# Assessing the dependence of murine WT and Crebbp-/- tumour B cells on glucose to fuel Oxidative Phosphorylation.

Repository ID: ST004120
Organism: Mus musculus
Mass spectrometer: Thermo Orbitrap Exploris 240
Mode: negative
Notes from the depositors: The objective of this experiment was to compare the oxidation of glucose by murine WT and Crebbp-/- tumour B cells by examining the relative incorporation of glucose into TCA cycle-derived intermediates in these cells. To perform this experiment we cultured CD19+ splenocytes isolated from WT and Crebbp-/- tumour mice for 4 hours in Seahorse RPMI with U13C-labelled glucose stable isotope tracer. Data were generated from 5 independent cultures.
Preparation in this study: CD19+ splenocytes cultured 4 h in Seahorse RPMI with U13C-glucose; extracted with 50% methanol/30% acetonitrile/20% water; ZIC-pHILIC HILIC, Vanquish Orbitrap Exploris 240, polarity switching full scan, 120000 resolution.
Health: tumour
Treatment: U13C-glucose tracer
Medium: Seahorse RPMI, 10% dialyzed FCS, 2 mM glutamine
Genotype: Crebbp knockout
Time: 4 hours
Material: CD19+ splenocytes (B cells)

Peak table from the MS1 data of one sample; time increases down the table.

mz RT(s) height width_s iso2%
335.398 915 1.6e5 8 -
602.307 915 1.6e5 13 -
165.973 915 1.5e5 8 -
526.841 915 1.5e5 12 -
668.785 915 1.4e5 11 -
402.883 915 1.3e5 6 -
878.209 915 1.1e5 20 -
286.891 915 1.1e5 10 -
202.076 915 1.0e5 12 -
692.782 915 9.1e4 13 -
801.428 915 8.8e4 7 -
674.781 915 8.5e4 14 -
172.958 915 7.7e4 19 -
190.944 915 4.4e5 12 -
724.773 915 3.9e5 15 -
123.971 915 2.9e5 16 -
767.748 915 1.7e5 12 -
580.813 915 1.7e5 15 -
253.927 915 1.6e5 12 -
227.948 915 1.4e5 9 -
226.930 915 1.2e5 8 -
165.058 915 1.2e5 48 -
874.046 915 1.1e5 17 -
468.855 915 9.6e4 4 -
76.198 915 9.1e4 18 -
372.893 915 8.5e4 6 -
162.950 915 7.4e4 6 -
795.750 915 6.4e4 9 -
838.056 916 4.2e5 21 -
162.965 916 3.3e5 7 -
838.391 916 2.4e5 15 -
769.770 916 2.4e5 15 -
186.972 916 2.0e5 16 -
99.006 916 1.6e5 15 -
355.901 916 1.2e5 8 -
860.715 916 1.1e5 10 -
154.041 916 1.1e5 14 -
546.851 916 8.7e4 5 -
352.945 916 8.4e4 12 -
262.907 916 7.2e4 7 -
732.427 917 1.4e5 22 -
814.236 917 1.1e5 5 -
122.972 917 9.2e4 7 -
158.944 917 8.6e4 10 -
790.072 918 2.3e5 4 -
704.106 918 2.1e5 16 -
93.001 918 1.5e5 606 -
676.111 918 1.3e5 6 -
708.772 918 8.0e4 6 -
272.019 918 8.0e4 12 -
162.965 919 2.2e5 6 -
74.025 919 1.7e5 8 -
149.108 919 1.1e5 26 -
124.040 919 9.4e4 252 -
730.785 919 9.3e4 5 -
377.983 919 6.6e4 7 -
640.792 919 5.5e4 10 -
397.859 919 5.0e4 8 -
130.061 919 4.9e4 248 -
803.403 921 8.7e4 6 -
98.025 922 5.1e5 106 -
81.046 922 4.7e5 5 -
730.098 922 6.0e4 6 -
91.040 923 1.5e5 599 -
865.371 923 1.1e5 5 -
799.725 924 1.4e5 6 -
794.729 924 1.2e5 5 -
688.764 924 1.1e5 6 -
737.417 924 9.5e4 6 -
759.407 924 9.2e4 5 -
724.085 924 8.9e4 6 -
704.765 924 6.8e4 5 -
250.037 924 5.9e4 9 -
86.043 924 5.0e4 26 -
810.733 924 5.0e4 12 -
752.079 924 4.4e4 6 -
750.762 924 4.4e4 6 -
168.067 924 4.1e4 11 -
726.748 925 3.2e5 6 -
673.766 925 3.1e5 6 -
620.784 925 3.0e5 6 -
693.761 925 2.6e5 6 -
567.801 925 2.4e5 6 -
640.779 925 2.2e5 6 -
779.730 925 2.0e5 7 -
746.743 925 1.8e5 5 -
832.712 925 1.6e5 5 -
662.775 925 1.5e5 6 -
830.050 925 1.1e5 6 -
885.694 925 9.1e4 4 -
768.739 925 8.7e4 8 -
821.720 925 6.5e4 4 -
694.263 925 6.3e4 5 -
156.943 925 5.4e4 9 -
805.380 925 4.8e4 4 -
375.869 926 5.8e5 6 -
840.699 926 5.0e5 6 -
194.906 926 2.9e5 4 -
587.798 926 1.8e5 5 -
116.929 926 1.3e5 9 -
